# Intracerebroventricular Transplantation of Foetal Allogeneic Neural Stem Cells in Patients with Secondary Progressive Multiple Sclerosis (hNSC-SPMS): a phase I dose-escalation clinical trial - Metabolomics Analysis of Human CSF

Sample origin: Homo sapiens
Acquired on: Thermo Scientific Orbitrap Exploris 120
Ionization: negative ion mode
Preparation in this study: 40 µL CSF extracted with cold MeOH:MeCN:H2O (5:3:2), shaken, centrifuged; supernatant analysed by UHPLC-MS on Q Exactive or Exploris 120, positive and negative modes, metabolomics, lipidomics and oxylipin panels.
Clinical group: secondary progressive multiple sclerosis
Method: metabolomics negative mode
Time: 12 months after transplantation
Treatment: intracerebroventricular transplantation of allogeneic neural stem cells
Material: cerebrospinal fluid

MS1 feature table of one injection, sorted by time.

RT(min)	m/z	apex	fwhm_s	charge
2.79	603.140	3.3e5	2	-
2.79	575.109	1.4e6	2	1
2.79	905.229	4.2e5	1	-
2.79	450.044	3.9e5	2	-
2.79	565.164	3.3e5	2	-
2.79	116.973	3.3e5	1	-
2.80	683.173	1.1e6	2	1
2.80	579.052	1.1e6	1	1
2.80	511.115	8.7e5	2	-
2.80	551.148	8.3e5	2	-
2.80	550.127	7.1e5	1	-
2.80	583.513	5.2e5	1	-
2.80	99.926	5.0e5	3	-
2.80	136.892	4.9e5	6	-
2.80	727.609	3.7e5	2	-
2.80	447.081	2.8e5	2	-
2.80	582.118	2.7e5	2	-
2.80	449.098	4.5e5	2	-
2.80	661.490	4.2e5	1	-
2.80	335.220	4.1e5	1	-
2.81	445.084	1.4e6	3	-
2.81	734.096	1.4e6	1	1
2.81	372.120	2.7e5	3	-
2.82	300.026	4.2e5	1	-
2.82	283.264	3.7e5	2	-
2.82	953.122	1.8e5	2	-
2.82	333.138	1.4e5	1	-
2.82	357.105	1.2e5	2	-
2.82	372.276	1.1e6	2	1
2.82	255.233	1.0e6	2	1
2.82	429.195	9.7e5	1	1
2.82	92.022	2.7e5	2	-
2.82	596.103	1.6e5	2	-
2.82	101.024	1.4e5	2	-
2.82	600.061	1.2e5	2	-
2.82	147.959	1.2e5	2	-
2.82	126.965	7.4e5	22	-
2.82	533.352	6.3e5	2	1
2.82	593.373	4.4e5	2	-
2.82	473.385	4.3e5	2	1
2.82	613.542	3.3e5	1	-
2.82	701.521	2.7e5	1	-
2.82	557.479	2.3e5	1	-
2.82	677.550	2.3e5	2	-
2.82	88.004	2.2e5	3	-
2.82	449.258	2.1e5	1	-
2.82	103.040	2.0e5	2	-
2.82	417.322	2.0e5	2	-
2.82	702.597	1.3e5	1	-
2.83	877.216	1.0e6	4	-
2.83	878.216	9.4e5	3	1
2.83	511.358	8.8e5	6	1
2.83	510.365	6.9e5	4	-
2.83	731.066	6.1e5	2	1
2.83	445.239	5.2e5	4	-
2.83	617.482	2.8e5	2	-
2.83	809.044	2.1e5	1	1
2.83	885.550	2.0e5	1	-
2.83	924.400	2.0e5	1	-
2.83	749.077	1.9e5	1	-
2.83	954.123	1.8e5	2	-
2.83	585.511	1.7e5	1	-
2.83	172.958	1.7e5	2	-
2.83	833.349	1.6e5	1	-
2.83	812.073	1.5e5	1	-
2.83	305.197	1.4e5	2	-
2.83	785.054	6.3e5	2	1
2.83	587.339	4.9e5	3	-
2.83	444.245	2.8e5	3	-
2.83	112.955	1.5e5	1	-
2.83	115.004	1.3e5	2	-
2.83	299.259	1.1e5	2	-
2.83	127.897	8.0e4	2	-
2.84	279.233	6.3e5	1	-
2.84	376.297	3.8e5	3	-
2.84	65.015	3.7e5	2	-
2.84	613.076	3.3e5	2	-
2.84	221.121	2.9e5	2	-
2.84	636.129	2.0e5	1	-
2.84	797.126	1.8e5	2	-
2.84	571.495	1.8e5	2	-
2.84	114.949	1.4e5	2	-
2.84	293.179	1.4e5	2	-
2.84	470.261	1.4e5	1	-
2.84	519.103	1.1e5	2	-
2.84	66.010	7.9e4	1	-
2.84	391.306	4.8e5	4	-
2.84	891.231	3.4e5	2	1
2.84	537.078	3.3e5	2	-
2.84	739.102	1.9e5	1	-
2.84	169.834	1.4e5	1	-
2.84	419.152	1.2e5	1	-
2.85	663.105	2.0e5	2	-
2.85	103.004	1.2e5	2	-
2.85	126.905	6.7e5	6	-
2.85	857.093	5.6e5	3	-
2.85	159.939	5.2e5	5	-
2.85	136.863	4.4e5	2	-
2.85	112.988	3.0e5	6	-
2.85	125.899	2.0e5	3	-
2.86	241.039	9.7e5	2	-
2.86	317.072	9.5e5	2	-
2.86	299.099	8.3e5	2	-
2.86	155.002	6.3e5	4	-
2.86	275.054	5.8e5	3	-
2.86	571.513	5.8e5	2	1
2.86	93.001	5.6e5	2	-
2.86	433.066	4.9e5	1	-
2.86	323.220	4.9e5	1	-
2.86	150.009	4.6e5	2	-
2.86	431.033	4.4e5	4	-
2.86	225.008	4.3e5	1	-
2.86	715.610	4.1e5	1	-
2.86	301.023	3.5e5	3	-
2.86	277.051	2.4e5	3	-
2.86	225.062	1.3e6	2	-
2.86	74.991	1.2e6	2	-
2.86	285.065	9.0e5	1	-
2.86	567.089	7.9e5	2	-
2.86	118.933	7.0e5	3	-
2.86	449.043	5.4e5	3	-
2.86	595.156	4.9e5	1	-
2.86	568.088	4.9e5	1	-
2.86	804.106	4.7e5	5	1
2.86	859.091	4.4e5	3	1
2.86	227.022	4.2e5	2	-
2.86	119.947	3.7e5	1	-
2.86	74.990	3.3e5	2	-
2.86	173.025	3.2e5	2	-
2.86	448.064	2.4e5	5	-
2.86	326.188	2.3e5	4	-
2.86	724.109	2.2e5	2	-
2.87	315.058	1.4e6	2	-
2.87	703.340	1.2e6	1	-
2.87	584.079	3.1e5	2	-
2.87	116.973	2.9e5	2	-
2.87	135.895	2.1e5	3	-
2.87	504.122	1.1e6	2	-
2.87	300.026	7.3e5	2	-
2.87	611.133	7.0e5	2	1
2.87	136.892	6.6e5	4	-
2.87	858.093	4.1e5	2	-
2.87	844.606	3.3e5	4	-
2.87	441.263	2.8e5	4	-
2.87	87.009	2.1e5	6	-
2.87	671.154	1.1e6	1	-
2.87	929.132	5.2e5	2	1
2.87	725.105	3.2e5	2	1
2.87	589.336	2.7e5	6	-
2.88	587.339	5.2e5	2	-
2.88	597.081	4.5e5	4	-
2.88	723.108	4.3e5	2	-
2.88	536.381	2.2e5	4	-
2.88	365.264	1.1e6	1	-
2.88	376.297	4.0e5	1	-
2.88	932.131	3.3e5	2	-
2.88	512.361	2.9e5	1	-
2.88	673.098	2.5e5	1	-
2.89	239.077	8.2e5	9	-
2.89	468.290	4.7e5	4	-
2.89	453.271	3.5e5	4	-
2.89	733.064	3.2e5	2	-
2.89	326.188	1.7e5	24	-
2.89	89.024	4.9e5	11	-
2.89	821.117	2.6e5	1	-
2.89	115.040	1.3e5	3	-
2.90	253.217	4.8e5	3	1
2.90	583.494	3.7e5	2	1
2.90	465.307	2.6e5	4	-
2.90	586.513	2.2e5	2	-
2.90	149.061	2.0e5	2	-
2.90	641.573	2.0e5	1	-
2.90	594.376	1.9e5	2	-
2.90	702.597	1.8e5	2	-
2.90	898.153	1.8e5	3	-
2.90	761.542	8.1e4	2	-
2.90	473.385	1.0e6	2	1
2.90	701.521	8.4e5	2	1
2.90	283.264	7.6e5	3	-
2.90	407.266	5.1e5	2	-
2.90	614.545	2.6e5	2	-
2.90	535.413	1.8e5	2	-
2.90	551.363	1.7e5	2	-
2.90	477.075	1.2e5	1	-
2.90	956.122	1.1e5	7	-
2.91	627.521	7.7e5	2	1
2.91	78.919	6.0e5	20	-
2.91	585.510	5.7e5	2	-
2.91	803.662	3.8e5	2	1
2.91	701.503	3.7e5	2	-
2.91	427.200	3.1e5	2	-
2.91	806.104	2.0e5	2	-
2.91	557.479	2.0e5	2	-
2.91	298.156	1.3e5	2	-
2.91	785.670	1.2e5	2	1
2.91	257.176	1.2e5	3	-
2.91	677.449	1.1e5	2	-
2.91	405.286	1.0e5	3	-
2.91	269.249	9.9e4	3	-
2.91	143.071	9.5e4	2	-
